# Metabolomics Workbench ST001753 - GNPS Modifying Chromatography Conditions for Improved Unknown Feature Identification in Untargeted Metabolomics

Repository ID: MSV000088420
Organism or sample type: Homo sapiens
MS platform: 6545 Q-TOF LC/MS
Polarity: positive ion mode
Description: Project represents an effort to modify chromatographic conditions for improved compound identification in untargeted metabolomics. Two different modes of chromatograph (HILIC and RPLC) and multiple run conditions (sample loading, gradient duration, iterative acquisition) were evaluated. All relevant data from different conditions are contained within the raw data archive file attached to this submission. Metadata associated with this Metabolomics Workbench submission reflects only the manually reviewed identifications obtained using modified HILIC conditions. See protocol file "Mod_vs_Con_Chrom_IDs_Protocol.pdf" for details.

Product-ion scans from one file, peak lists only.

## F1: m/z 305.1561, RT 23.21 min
No.,m/e,Relative
1,136.085,5
2,218.149,4
3,287.126,11
4,305.158,100

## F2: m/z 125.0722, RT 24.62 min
No.,m/e,Relative
1,42.034,100
2,58.066,17
3,84.045,76
4,107.061,9

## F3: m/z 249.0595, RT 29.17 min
No.,m/e,Relative
1,78.987,5
2,117.987,21
3,118.995,20
4,179.101,17
5,249.060,100

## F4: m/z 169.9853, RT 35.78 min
No.,m/e,Relative
1,55.054,100
2,69.069,43
3,107.047,64

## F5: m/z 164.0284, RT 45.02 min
No.,m/e,Relative
1,42.033,9
2,62.981,100
3,120.000,16

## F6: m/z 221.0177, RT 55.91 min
No.,m/e,Relative
1,105.071,40
2,133.102,100
3,152.083,35
4,153.046,91

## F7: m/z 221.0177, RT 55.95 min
No.,m/e,Relative
1,45.033,49
2,93.071,29
3,95.047,81
4,192.087,10
5,221.020,100

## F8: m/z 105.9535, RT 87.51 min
No.,m/e,Relative
1,51.023,46
2,58.066,100
3,58.135,44
4,77.038,88

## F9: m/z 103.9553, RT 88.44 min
No.,m/e,Relative
1,45.032,74
2,45.058,79
3,60.081,100
4,60.441,10

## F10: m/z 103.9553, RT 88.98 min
No.,m/e,Relative
1,44.050,37
2,45.034,67
3,77.012,100
4,77.048,4

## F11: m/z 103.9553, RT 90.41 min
No.,m/e,Relative
1,45.034,92
2,45.061,4
3,58.066,65
4,72.079,100

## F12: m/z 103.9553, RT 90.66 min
No.,m/e,Relative
1,60.082,100
2,60.110,4
3,77.013,46
4,77.041,27

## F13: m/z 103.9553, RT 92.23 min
No.,m/e,Relative
1,57.934,15
2,58.065,100
3,60.079,59
4,72.079,52

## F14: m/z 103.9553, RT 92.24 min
No.,m/e,Relative
1,45.032,18
2,45.057,65
3,60.082,100

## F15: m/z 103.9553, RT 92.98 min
No.,m/e,Relative
1,45.032,26
2,59.072,5
3,60.081,100
4,86.097,52

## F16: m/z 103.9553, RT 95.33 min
No.,m/e,Relative
1,60.082,100
2,60.111,5
3,63.200,31

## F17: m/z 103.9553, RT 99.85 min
No.,m/e,Relative
1,42.035,70
2,60.081,100
3,60.111,4
4,75.938,42

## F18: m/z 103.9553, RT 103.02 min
No.,m/e,Relative
1,60.082,45
2,72.080,100
3,72.113,5

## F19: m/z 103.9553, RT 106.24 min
No.,m/e,Relative
1,43.054,33
2,45.035,87
3,45.056,3
4,60.081,100

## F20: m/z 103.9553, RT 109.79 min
No.,m/e,Relative
1,45.036,16
2,60.080,100
3,78.045,35

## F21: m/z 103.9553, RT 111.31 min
No.,m/e,Relative
1,45.032,95
2,45.057,84
3,58.951,92
4,60.081,100

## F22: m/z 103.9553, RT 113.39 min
No.,m/e,Relative
1,58.064,100
2,60.081,57

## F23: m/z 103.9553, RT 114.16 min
No.,m/e,Relative
1,45.033,100
2,60.079,82
3,77.013,7

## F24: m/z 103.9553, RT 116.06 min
No.,m/e,Relative
1,55.934,23
2,60.080,100

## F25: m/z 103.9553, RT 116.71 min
No.,m/e,Relative
1,45.033,42
2,58.065,72
3,60.081,100
4,77.014,86

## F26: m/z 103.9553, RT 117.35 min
No.,m/e,Relative
1,45.059,29
2,60.079,100
3,71.071,15
4,77.011,21

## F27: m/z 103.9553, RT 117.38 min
No.,m/e,Relative
1,51.022,19
2,58.065,100
3,58.099,5
4,60.402,25

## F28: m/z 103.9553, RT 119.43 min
No.,m/e,Relative
1,58.065,100
2,58.092,7
3,58.103,3
4,60.079,18

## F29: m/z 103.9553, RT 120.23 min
No.,m/e,Relative
1,58.209,5
2,60.081,100
3,62.989,31
4,85.943,18

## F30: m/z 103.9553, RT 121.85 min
No.,m/e,Relative
1,45.058,80
2,58.065,100
3,77.013,7

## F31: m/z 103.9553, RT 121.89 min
No.,m/e,Relative
1,45.057,52
2,59.073,100
3,60.082,61
4,67.751,9

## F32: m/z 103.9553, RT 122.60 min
No.,m/e,Relative
1,45.034,28
2,58.066,64
3,60.081,100
4,77.034,25

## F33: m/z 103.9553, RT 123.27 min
No.,m/e,Relative
1,44.050,12
2,58.065,21
3,60.081,100

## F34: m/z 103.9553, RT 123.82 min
No.,m/e,Relative
1,45.034,45
2,58.066,42
3,72.083,65
4,84.024,100

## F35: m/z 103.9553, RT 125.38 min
No.,m/e,Relative
1,58.065,100
2,60.080,64
3,72.081,42
4,72.107,3

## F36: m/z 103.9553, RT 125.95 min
No.,m/e,Relative
1,45.034,100
2,60.081,3
3,72.081,100
4,77.038,56

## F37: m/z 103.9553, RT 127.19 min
No.,m/e,Relative
1,46.984,6
2,59.073,38
3,60.082,100
4,75.933,7

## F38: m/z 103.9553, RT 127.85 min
No.,m/e,Relative
1,58.066,52
2,60.082,100
3,78.048,45

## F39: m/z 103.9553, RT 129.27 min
No.,m/e,Relative
1,45.033,60
2,45.054,5
3,62.950,8
4,72.079,100

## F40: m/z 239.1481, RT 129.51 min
No.,m/e,Relative
1,45.034,100
2,89.059,25
3,119.088,4
4,123.089,16

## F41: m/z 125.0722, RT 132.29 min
No.,m/e,Relative
1,42.034,67
2,58.065,10
3,83.051,20
4,84.044,100

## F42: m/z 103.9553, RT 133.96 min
No.,m/e,Relative
1,45.064,11
2,58.065,67
3,60.080,100

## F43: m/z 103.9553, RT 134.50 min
No.,m/e,Relative
1,45.032,100
2,60.079,77

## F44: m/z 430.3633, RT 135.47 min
No.,m/e,Relative
1,45.045,100
2,111.076,8
3,112.955,16
4,153.054,8

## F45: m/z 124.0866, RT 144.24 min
No.,m/e,Relative
1,42.034,100
2,66.035,12
3,83.061,26
4,107.063,24
5,124.085,58

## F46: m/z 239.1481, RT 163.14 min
No.,m/e,Relative
1,45.033,100
2,89.061,65
3,105.069,20

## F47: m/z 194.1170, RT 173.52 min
No.,m/e,Relative
1,58.066,31
2,135.043,100
3,194.120,63

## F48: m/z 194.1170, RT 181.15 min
No.,m/e,Relative
1,58.063,6
2,107.047,10
3,135.044,100
4,194.115,66

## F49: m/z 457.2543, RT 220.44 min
No.,m/e,Relative
1,55.054,40
2,59.061,100
3,147.043,18
